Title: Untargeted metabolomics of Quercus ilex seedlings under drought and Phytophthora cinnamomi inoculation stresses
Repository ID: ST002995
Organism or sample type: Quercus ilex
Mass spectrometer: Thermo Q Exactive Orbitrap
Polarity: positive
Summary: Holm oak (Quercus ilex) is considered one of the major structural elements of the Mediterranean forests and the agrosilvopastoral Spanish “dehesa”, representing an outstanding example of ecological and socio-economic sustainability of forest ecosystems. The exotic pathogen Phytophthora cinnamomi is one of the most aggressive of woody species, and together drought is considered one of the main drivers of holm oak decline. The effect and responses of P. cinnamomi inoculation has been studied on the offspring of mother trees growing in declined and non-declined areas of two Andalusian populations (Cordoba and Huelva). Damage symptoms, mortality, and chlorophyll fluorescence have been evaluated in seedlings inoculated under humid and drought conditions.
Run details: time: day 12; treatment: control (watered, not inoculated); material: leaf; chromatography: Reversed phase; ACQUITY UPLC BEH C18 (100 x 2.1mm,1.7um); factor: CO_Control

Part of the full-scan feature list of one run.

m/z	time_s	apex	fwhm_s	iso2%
232.1902	279	2.0e6	3	-
215.1248	279	1.5e6	3	-
467.1514	279	4.8e6	3	-
126.0911	280	5.2e6	3	-
505.1879	280	4.0e6	3	-
473.1984	280	1.5e6	3	-
449.1619	280	4.3e6	3	-
367.2695	280	1.5e6	3	-
163.0750	280	5.8e6	12	-
363.1431	280	5.3e6	3	-
505.2252	280	3.7e6	3	-
483.2430	280	1.9e6	3	-
362.1225	280	1.8e6	3	-
222.0826	280	1.7e6	5	-
560.2329	280	1.5e6	3	-
613.3184	280	1.4e6	2	-
287.1385	280	1.4e6	3	-
369.1901	281	1.3e7	3	-
503.2088	281	1.3e7	3	-
119.0853	281	9.7e6	3	-
123.0801	281	8.2e6	3	-
95.0852	281	7.1e6	3	-
179.1426	281	5.6e6	3	-
113.0594	281	5.6e6	3	7
226.1513	281	5.5e6	5	-
239.1636	281	5.3e6	4	-
565.1881	281	4.7e6	3	-
107.0853	281	4.7e6	6	-
393.2086	281	3.2e6	3	-
394.2305	281	3.0e6	2	-
481.2269	281	2.7e6	3	-
773.3938	281	2.3e6	2	-
105.0696	281	2.3e6	5	-
151.1478	281	1.9e6	3	-
388.2530	281	1.8e6	3	-
85.0645	281	1.4e6	3	-
165.1270	281	5.3e6	3	-
406.1740	281	4.1e6	3	-
440.1118	281	3.6e6	4	-
147.1165	281	3.6e6	5	-
